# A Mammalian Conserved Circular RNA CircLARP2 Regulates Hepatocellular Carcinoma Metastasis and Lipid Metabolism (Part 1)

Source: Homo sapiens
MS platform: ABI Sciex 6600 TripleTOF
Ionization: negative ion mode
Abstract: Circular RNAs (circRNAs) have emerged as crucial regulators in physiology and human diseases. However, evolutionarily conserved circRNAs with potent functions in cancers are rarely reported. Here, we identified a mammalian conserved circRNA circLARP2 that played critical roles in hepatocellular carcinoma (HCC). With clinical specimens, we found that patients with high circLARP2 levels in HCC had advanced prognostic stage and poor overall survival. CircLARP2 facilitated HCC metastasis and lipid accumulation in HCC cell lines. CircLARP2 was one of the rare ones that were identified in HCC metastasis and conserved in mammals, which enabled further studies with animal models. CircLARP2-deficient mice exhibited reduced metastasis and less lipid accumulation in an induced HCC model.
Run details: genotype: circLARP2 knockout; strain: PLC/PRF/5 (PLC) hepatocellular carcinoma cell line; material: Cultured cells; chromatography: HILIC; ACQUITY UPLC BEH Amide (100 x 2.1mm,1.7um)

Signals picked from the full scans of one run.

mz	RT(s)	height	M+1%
141.5797	321	1.1e3	-
731.0233	321	7.7e3	-
280.9755	321	6.6e3	-
444.9852	321	5.6e3	-
608.9937	321	5.0e3	-
654.0232	321	3.7e3	-
854.9959	321	3.5e3	-
1019.0071	321	3.0e3	-
897.0036	321	1.9e3	-
702.0208	321	1.8e3	-
612.0697	321	1.8e3	-
1102.0110	321	1.6e3	-
442.0673	321	1.6e3	-
673.0370	321	1.5e3	-
568.9951	321	1.4e3	-
501.0633	321	1.4e3	-
815.0195	321	1.4e3	-
545.0423	321	1.3e3	-
447.0265	321	1.1e3	-
143.4959	321	1.1e3	-
291.0066	322	4.2e3	-
173.0561	322	3.2e3	-
627.0170	322	2.4e3	-
919.9990	322	2.2e3	-
736.0354	322	1.9e3	-
417.0345	322	1.8e3	-
663.0418	322	1.4e3	-
944.5077	322	1.1e3	-
386.8267	322	1.1e3	-
654.0041	322	1.1e3	-
691.0289	322	1.1e3	-
784.0285	322	1.1e3	-
408.0205	322	4.9e3	-
800.0611	322	3.4e3	-
944.0089	322	2.9e3	-
490.0295	322	2.5e3	-
184.0591	322	2.2e3	-
326.0188	322	1.7e3	-
1183.0176	322	1.7e3	51
958.9726	322	1.5e3	-
873.0482	322	1.1e3	-
143.9882	322	1.1e3	-
987.0100	323	3.6e3	-
572.0230	323	1.9e3	-
814.0073	323	1.8e3	-
709.0191	323	1.5e3	-
1108.5257	323	1.3e3	-
591.0290	324	5.9e3	20
1101.0086	324	2.3e3	-
530.0535	324	2.1e3	-
754.9877	324	2.0e3	-
447.0363	324	1.8e3	-
783.0493	324	1.0e3	-
567.0049	324	8.6e3	-
1090.9718	324	6.4e3	-
402.9986	324	4.3e3	-
135.0276	324	4.3e3	-
650.0144	324	2.5e3	-
126.9983	324	1.8e3	-
212.0946	324	1.7e3	-
381.0185	324	1.5e3	-
1150.9812	324	1.5e3	-
1101.0399	324	1.2e3	-
637.0361	324	1.2e3	-
932.0155	324	1.0e3	-
1082.9842	325	2.9e3	-
455.0169	325	2.8e3	-
861.0015	325	2.7e3	-
1026.0022	325	2.6e3	-
262.0661	325	2.0e3	-
1151.0263	325	1.9e3	-
362.0780	325	1.8e3	-
187.0219	325	1.6e3	-
196.0577	325	1.5e3	-
1026.0236	325	1.4e3	-
873.9855	325	1.2e3	-
1127.0063	325	1.1e3	-
944.5273	325	1.1e3	-
1172.9790	326	5.4e3	44
362.9849	326	5.1e3	-
198.0729	326	3.2e3	-
455.0062	326	3.0e3	-
754.9711	326	3.0e3	-
1009.9781	326	2.3e3	-
366.0579	326	2.2e3	-
198.9740	326	2.2e3	-
1183.0081	326	1.8e3	-
284.0528	326	1.8e3	-
282.9674	326	1.8e3	-
211.0849	326	1.6e3	-
1059.0263	326	1.6e3	-
1079.0023	326	1.6e3	-
442.0626	326	1.4e3	-
815.0070	326	1.4e3	-
401.0119	326	1.2e3	-
116.9697	326	1.2e3	-
430.0703	326	1.2e3	-
485.0003	326	5.1e3	-
778.9951	326	3.0e3	-
493.9917	326	2.8e3	-
844.9705	326	2.8e3	-
1037.9924	326	1.7e3	-
943.0066	326	1.6e3	-
545.0190	326	1.4e3	-
569.0063	326	1.1e3	-
591.0208	327	5.0e3	-
926.9643	327	4.8e3	31
918.9720	327	3.5e3	-
862.0117	327	3.1e3	-
836.9828	327	2.8e3	-
1000.9611	327	2.3e3	-
791.9876	327	1.9e3	-
762.9637	327	1.9e3	-
590.9593	327	1.7e3	-
914.9689	327	1.7e3	-
673.0247	327	1.6e3	-
943.9990	327	1.6e3	-
996.9867	327	1.6e3	-
510.0185	327	1.4e3	-
263.0965	327	1.3e3	-
874.4963	327	1.1e3	-
181.0081	328	6.6e3	-
844.9599	328	4.1e3	-
448.0549	328	2.1e3	-
914.9878	328	1.8e3	-
750.9752	328	1.5e3	-
499.0397	328	1.4e3	-
458.1013	328	1.4e3	-
885.9727	328	1.4e3	-
311.0663	328	1.3e3	-
614.9887	328	2.8e3	44
778.9836	328	2.7e3	-
590.9691	328	2.2e3	-
680.9580	328	2.0e3	-
1173.9932	328	1.8e3	-
264.0113	328	1.4e3	-
253.0279	328	1.2e3	-
246.9789	329	5.7e3	-
619.0151	329	2.3e3	-
832.9963	329	1.6e3	-
99.0054	330	6.2e3	-
217.0018	330	5.0e3	-
696.9884	330	3.4e3	-
672.9698	330	2.1e3	-
262.0694	330	2.1e3	-
319.0055	330	1.4e3	-
233.0835	330	1.2e3	-
1114.9317	330	1.2e3	-
373.0080	330	3.7e3	-
366.0523	330	2.0e3	-
532.9761	330	1.9e3	-
209.0024	330	1.6e3	-
212.0888	330	1.6e3	-
581.0525	331	5.5e3	-
61.0176	331	4.8e3	-
263.0997	331	1.6e3	-
825.4425	331	1.1e3	-
749.1490	331	8.8e3	-
831.1561	331	4.9e3	-
172.0454	331	2.1e3	-
219.0422	332	4.8e3	-
375.0073	332	4.4e3	-
403.0716	332	4.0e3	-
210.0344	332	3.7e3	-
225.0862	332	1.2e3	-
63.9623	332	1.1e3	-
685.2078	333	7.0e3	-
432.0950	333	6.3e3	-
461.1195	333	5.8e3	-
198.4521	333	4.1e3	-
515.0606	333	3.7e3	-
655.1179	333	3.0e3	-
78.9580	333	2.9e3	-
796.2372	333	2.8e3	-
942.1881	333	2.5e3	-
627.1497	333	2.3e3	-
576.1851	333	1.6e3	-
145.9996	333	1.4e3	-
259.0730	333	1.4e3	-
656.1813	333	7.4e3	27
246.0565	333	7.0e3	-
464.1463	333	5.0e3	27
286.1014	333	4.4e3	-
182.0437	333	2.7e3	-
511.1720	333	1.9e3	-
572.1515	333	1.7e3	-
128.0353	334	8.0e3	-
364.0515	334	5.7e3	-
374.0987	334	5.5e3	-
476.1447	334	4.2e3	-
113.0232	334	4.0e3	-
216.0493	334	3.1e3	-
420.1163	334	1.8e3	-
175.0732	334	1.6e3	-
787.3856	334	1.5e3	-
226.0818	334	1.2e3	-
596.1633	334	1.1e3	-
162.0474	335	2.3e3	-
257.0663	335	2.3e3	-
87.7704	335	2.2e3	-
